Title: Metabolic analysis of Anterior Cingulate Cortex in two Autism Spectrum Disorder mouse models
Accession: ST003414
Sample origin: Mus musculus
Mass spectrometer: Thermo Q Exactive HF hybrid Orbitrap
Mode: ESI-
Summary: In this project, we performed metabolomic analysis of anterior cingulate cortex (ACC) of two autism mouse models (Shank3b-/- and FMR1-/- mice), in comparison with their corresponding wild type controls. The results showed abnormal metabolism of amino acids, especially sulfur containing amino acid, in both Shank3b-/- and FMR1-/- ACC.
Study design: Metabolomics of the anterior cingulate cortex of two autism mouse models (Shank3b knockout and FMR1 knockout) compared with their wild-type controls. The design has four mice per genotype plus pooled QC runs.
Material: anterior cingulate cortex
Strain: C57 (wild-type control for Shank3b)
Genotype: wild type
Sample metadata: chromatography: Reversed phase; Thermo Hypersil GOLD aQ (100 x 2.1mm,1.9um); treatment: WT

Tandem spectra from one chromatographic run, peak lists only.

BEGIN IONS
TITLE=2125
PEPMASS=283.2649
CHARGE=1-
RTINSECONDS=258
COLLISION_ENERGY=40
283.2651 100
283.3405 1
END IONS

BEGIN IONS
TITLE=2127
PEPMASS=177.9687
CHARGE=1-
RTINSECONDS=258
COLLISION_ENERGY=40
59.0140 100
90.9240 5
151.9531 3
END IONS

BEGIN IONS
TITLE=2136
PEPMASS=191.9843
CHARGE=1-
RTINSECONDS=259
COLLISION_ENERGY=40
59.0140 100
107.9267 5
END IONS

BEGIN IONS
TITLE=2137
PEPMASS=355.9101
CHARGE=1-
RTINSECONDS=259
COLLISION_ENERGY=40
56.9833 54
59.0140 100
105.0393 53
135.9582 63
END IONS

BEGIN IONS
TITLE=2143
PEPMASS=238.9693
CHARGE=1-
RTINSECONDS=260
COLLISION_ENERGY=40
59.0140 100
116.9289 57
142.9253 17
152.9325 4
176.8950 10
194.9066 47
195.9058 4
211.9474 5
220.9036 6
238.9700 5
END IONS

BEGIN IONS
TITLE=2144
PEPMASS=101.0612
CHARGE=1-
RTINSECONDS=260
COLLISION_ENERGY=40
99.9260 39
100.9261 29
100.9338 12
101.0612 100
END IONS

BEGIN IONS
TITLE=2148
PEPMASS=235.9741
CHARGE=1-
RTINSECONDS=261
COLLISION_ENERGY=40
59.0140 100
191.9845 8
235.9738 5
END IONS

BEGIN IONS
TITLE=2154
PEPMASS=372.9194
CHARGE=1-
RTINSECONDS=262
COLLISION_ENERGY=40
58.0011 14
59.0140 100
115.9213 21
184.1230 20
236.9719 19
302.0305 18
END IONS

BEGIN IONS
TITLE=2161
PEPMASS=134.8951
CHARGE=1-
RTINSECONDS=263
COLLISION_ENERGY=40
99.9260 5
101.1387 1
134.8951 100
END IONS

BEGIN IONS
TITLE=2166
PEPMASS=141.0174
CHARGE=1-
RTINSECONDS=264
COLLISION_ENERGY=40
59.0140 100
59.9721 9
68.0668 9
END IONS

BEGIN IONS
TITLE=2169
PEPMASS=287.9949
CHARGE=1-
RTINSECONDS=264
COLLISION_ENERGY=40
50.1680 7
55.8006 6
59.0141 100
62.5727 6
63.1305 7
83.3493 7
191.0471 6
230.5520 7
243.7071 7
END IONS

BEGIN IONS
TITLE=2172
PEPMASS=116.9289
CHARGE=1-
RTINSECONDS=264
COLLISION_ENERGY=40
99.9261 34
100.9262 2
116.9289 100
END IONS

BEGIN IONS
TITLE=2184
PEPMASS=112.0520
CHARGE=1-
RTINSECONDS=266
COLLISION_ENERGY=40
63.8032 3
64.1964 3
74.9296 4
112.0519 100
END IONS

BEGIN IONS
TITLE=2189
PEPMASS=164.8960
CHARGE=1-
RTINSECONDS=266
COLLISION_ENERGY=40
53.5285 3
53.8673 3
89.1426 3
114.1777 3
118.9247 7
147.8929 8
164.8962 100
END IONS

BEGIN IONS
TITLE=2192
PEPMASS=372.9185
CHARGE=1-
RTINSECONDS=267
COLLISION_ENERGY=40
59.0141 100
172.8145 15
174.9355 29
193.9642 21
236.9730 23
END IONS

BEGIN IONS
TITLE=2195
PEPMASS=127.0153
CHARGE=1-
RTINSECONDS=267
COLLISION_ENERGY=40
53.9210 87
55.2583 90
57.2853 100
58.8986 85
66.3345 79
81.1180 89
89.1307 84
97.4469 97
98.2675 86
99.6502 96
101.2736 80
END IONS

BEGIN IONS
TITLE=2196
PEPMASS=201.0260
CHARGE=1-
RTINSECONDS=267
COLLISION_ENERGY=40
59.0141 100
99.9262 46
157.0356 4
158.8936 9
159.0151 4
159.8936 9
201.0255 12
END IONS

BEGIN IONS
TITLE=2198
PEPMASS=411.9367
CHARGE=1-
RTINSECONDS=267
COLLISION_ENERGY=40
59.0141 100
63.0217 12
99.9263 13
149.1245 13
172.9471 17
227.2501 14
234.8676 15
235.9744 49
357.1752 13
END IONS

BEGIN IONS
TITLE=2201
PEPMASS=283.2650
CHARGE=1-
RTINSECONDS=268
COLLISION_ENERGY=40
70.8154 1
283.2651 100
END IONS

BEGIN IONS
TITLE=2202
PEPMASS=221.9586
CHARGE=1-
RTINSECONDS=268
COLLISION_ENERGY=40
52.8778 9
59.0140 100
80.9638 10
84.2356 9
96.5104 10
112.6520 10
177.9681 73
219.7329 10
END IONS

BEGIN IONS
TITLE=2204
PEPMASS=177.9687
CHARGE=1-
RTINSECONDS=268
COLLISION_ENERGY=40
59.0140 100
90.9240 5
END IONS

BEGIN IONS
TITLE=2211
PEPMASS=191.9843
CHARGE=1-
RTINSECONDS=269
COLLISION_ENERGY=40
59.0140 100
90.9238 4
107.9266 8
END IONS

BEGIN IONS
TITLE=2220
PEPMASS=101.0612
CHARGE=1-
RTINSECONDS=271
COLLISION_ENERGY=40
53.9637 4
101.0611 100
END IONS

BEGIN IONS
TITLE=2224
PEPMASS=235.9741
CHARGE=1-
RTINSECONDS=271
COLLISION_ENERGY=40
59.0140 100
191.9847 7
235.9741 4
END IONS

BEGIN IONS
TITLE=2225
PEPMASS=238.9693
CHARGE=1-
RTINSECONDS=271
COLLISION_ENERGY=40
59.0141 100
61.0181 4
116.9290 54
117.9287 4
142.9253 15
152.9319 4
176.8958 11
194.9067 46
195.9064 7
211.9464 4
220.9031 7
238.9686 5
END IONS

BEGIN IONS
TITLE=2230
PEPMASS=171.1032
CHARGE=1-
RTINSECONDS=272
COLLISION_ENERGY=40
127.1129 11
171.1032 100
END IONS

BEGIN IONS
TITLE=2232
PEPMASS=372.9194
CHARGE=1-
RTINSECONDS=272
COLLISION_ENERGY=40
59.0140 100
101.0629 22
102.0994 17
172.9612 20
174.9338 26
236.9744 29
302.2867 28
END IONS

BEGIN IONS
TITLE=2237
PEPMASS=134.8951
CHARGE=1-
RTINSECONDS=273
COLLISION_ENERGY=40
73.0712 1
99.9261 6
120.9273 1
134.8950 100
END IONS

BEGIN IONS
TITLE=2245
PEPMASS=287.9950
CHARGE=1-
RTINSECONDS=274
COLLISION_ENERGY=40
52.9880 7
58.8954 6
59.0140 100
67.2357 6
100.1851 6
106.4706 6
114.7603 7
119.2687 7
166.3537 7
211.4129 6
END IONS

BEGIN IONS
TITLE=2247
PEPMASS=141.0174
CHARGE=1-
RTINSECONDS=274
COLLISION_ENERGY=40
59.0141 100
80.9668 13
100.6178 11
106.8417 11
114.1781 11
END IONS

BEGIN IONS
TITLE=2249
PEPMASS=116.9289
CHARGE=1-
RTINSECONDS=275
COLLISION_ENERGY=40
99.9261 33
100.9263 1
116.9288 100
END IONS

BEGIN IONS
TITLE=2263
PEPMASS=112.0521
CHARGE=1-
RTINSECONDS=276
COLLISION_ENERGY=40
61.6867 3
65.4145 3
68.5421 3
83.1752 3
112.0519 100
END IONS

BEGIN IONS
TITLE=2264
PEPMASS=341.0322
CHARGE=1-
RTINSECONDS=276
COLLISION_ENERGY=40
62.9675 30
90.9237 34
98.9985 28
116.9273 36
124.1414 33
161.9250 38
164.0737 33
203.1302 29
281.0115 70
299.0210 100
END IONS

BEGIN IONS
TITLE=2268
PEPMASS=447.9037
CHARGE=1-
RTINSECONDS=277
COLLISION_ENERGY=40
101.1391 87
167.0019 94
276.3107 91
405.9007 100
END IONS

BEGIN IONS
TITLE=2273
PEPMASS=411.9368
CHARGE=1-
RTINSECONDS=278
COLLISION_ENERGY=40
59.0140 100
99.9264 18
192.7737 14
234.9768 24
235.9731 80
264.9060 15
302.2875 25
END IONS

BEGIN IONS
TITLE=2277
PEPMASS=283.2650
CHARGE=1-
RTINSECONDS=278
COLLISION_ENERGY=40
283.2650 100
283.3407 1
END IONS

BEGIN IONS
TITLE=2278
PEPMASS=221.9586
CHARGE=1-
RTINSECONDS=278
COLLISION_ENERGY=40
57.4394 11
59.0140 100
68.6766 11
69.6780 10
114.1802 13
177.9690 71
203.0241 12
END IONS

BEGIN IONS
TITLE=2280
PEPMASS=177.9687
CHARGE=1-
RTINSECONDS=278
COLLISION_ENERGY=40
59.0141 100
90.9238 4
91.9317 3
END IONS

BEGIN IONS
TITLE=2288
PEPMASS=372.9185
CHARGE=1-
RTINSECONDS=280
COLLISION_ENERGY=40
57.0642 16
59.0140 100
115.9210 26
232.0326 15
END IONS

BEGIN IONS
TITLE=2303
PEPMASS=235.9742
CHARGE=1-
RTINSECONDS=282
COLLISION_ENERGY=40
59.0140 100
191.9846 8
235.9742 5
END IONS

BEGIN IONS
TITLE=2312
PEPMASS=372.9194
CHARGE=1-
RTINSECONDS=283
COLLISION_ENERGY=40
59.0141 100
78.0475 26
94.9300 25
115.9210 28
236.9729 59
302.2842 47
END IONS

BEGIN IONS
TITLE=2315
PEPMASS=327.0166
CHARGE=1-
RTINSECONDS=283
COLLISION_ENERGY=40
59.3217 84
110.3448 81
148.5849 84
166.5805 96
192.4213 81
224.8287 100
END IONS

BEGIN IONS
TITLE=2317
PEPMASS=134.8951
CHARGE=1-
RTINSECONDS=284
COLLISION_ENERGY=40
61.9373 1
99.9261 5
134.8950 100
END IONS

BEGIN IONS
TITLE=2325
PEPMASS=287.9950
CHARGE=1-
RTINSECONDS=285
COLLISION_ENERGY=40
54.8832 7
57.1929 7
57.5850 7
59.0141 100
59.7848 7
63.8170 7
169.6042 7
211.2803 8
227.9732 7
END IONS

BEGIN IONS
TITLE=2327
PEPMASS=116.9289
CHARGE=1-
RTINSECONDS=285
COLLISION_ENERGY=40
99.9261 32
100.9262 2
116.9289 100
END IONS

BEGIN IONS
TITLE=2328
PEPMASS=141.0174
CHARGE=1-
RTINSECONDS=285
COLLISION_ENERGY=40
54.9290 11
59.0140 100
108.8443 14
END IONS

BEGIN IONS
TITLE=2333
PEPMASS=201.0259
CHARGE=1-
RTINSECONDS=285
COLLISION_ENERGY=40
59.0140 100
99.9261 68
100.9262 4
157.0362 6
158.8940 9
159.0157 4
159.8945 5
201.0272 11
END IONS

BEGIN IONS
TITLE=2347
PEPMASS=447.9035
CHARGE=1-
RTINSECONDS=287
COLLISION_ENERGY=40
57.5260 77
60.8879 82
72.6433 89
75.0177 95
130.9515 95
206.4301 84
226.7121 100
236.5804 81
299.5059 81
END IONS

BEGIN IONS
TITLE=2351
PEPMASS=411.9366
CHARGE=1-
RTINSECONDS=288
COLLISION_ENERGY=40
59.0140 100
84.8763 11
129.8550 12
130.9259 12
172.9568 13
209.0543 11
234.9755 16
235.9736 54
252.2832 12
272.9927 12
294.7665 12
302.2931 25
345.9138 13
END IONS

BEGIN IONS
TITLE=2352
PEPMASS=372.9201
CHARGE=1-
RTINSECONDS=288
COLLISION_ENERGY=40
59.0140 100
61.9183 15
115.9210 23
119.9029 17
174.9349 29
195.8119 15
END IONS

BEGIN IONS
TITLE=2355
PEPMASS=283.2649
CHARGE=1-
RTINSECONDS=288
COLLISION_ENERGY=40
283.1900 1
283.2650 100
END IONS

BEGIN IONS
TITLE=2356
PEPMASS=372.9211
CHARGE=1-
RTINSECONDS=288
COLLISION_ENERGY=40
59.0140 100
115.9214 19
236.9742 27
302.2879 33
END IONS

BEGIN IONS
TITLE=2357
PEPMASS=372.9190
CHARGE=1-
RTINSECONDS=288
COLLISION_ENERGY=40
59.0141 100
174.0487 15
208.8563 15
209.9712 15
297.0170 15
END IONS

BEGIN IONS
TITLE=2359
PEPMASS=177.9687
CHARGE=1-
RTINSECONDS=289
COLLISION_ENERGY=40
59.0140 100
90.9238 5
END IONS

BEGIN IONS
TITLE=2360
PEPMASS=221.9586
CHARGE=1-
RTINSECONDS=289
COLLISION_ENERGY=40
59.0140 100
127.5649 9
167.4478 9
177.9688 52
197.3830 10
199.8532 12
END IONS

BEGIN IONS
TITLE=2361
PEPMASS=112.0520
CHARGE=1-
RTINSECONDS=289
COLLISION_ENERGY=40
68.5748 3
89.7618 3
95.4005 4
112.0520 100
END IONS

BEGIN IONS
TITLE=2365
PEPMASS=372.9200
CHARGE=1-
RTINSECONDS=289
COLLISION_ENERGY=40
59.0141 100
88.0521 19
201.8181 20
216.2634 19
302.3077 17
351.3616 19
END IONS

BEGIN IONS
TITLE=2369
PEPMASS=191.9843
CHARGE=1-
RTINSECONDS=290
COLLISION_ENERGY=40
59.0140 100
107.9266 6
END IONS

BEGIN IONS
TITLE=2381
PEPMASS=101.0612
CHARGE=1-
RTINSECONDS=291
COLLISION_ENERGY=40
99.9261 52
100.9263 27
100.9340 17
101.0612 100
END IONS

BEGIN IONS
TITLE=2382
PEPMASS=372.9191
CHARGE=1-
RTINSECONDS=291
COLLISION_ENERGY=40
59.0141 100
92.0272 14
98.8769 15
148.1440 17
174.9341 18
208.1183 16
219.8005 17
236.9722 20
239.8163 15
330.9123 22
END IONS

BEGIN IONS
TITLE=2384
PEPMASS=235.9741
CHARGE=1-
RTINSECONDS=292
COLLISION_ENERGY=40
59.0140 100
191.9844 7
235.9745 5
END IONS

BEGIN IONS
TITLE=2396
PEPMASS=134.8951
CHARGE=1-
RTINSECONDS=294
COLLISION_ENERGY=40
78.9857 1
99.9259 6
132.1751 1
134.8950 100
END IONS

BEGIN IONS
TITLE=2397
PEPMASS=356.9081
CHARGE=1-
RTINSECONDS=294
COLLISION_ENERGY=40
59.0137 100
105.0737 58
177.9698 73
277.7305 62
END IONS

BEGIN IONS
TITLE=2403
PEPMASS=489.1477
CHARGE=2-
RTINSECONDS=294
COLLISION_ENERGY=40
95.1858 73
116.9413 72
128.0141 87
439.8793 96
771.7166 86
775.1274 100
866.9750 94
END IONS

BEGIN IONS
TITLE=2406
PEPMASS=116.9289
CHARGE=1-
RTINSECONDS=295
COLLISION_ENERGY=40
99.9261 34
100.9263 2
116.9289 100
END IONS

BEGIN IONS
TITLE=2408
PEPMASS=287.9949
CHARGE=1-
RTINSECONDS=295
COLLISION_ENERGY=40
59.0140 100
74.2669 8
77.1281 8
149.2559 6
END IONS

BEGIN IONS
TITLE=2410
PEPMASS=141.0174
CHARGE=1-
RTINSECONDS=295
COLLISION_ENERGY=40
59.0140 100
END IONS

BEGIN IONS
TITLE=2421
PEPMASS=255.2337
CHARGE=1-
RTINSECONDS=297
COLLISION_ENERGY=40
152.1602 1
255.2337 100
END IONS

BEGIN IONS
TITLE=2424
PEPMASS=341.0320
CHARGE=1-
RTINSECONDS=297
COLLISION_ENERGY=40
53.4755 70
55.3266 70
72.2597 66
114.9639 73
121.6818 70
141.0110 75
299.0207 100
END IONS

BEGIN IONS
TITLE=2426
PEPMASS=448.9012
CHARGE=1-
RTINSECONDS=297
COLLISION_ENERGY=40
60.8569 74
67.0564 85
68.4909 100
87.5493 79
99.7472 75
406.8885 95
END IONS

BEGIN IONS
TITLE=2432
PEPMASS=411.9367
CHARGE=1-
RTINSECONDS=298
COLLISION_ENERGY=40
59.0141 100
234.9755 15
235.9745 59
251.7293 12
313.3306 13
END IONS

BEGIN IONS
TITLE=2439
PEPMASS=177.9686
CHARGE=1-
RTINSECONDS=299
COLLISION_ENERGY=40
59.0140 100
91.9315 3
END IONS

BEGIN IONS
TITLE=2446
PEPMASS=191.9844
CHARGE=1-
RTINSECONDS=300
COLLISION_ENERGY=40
59.0140 100
107.9266 6
END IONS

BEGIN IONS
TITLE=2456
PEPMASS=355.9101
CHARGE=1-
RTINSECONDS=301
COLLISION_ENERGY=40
59.0141 100
101.1319 82
149.1155 57
161.8262 61
177.9672 68
321.3946 59
END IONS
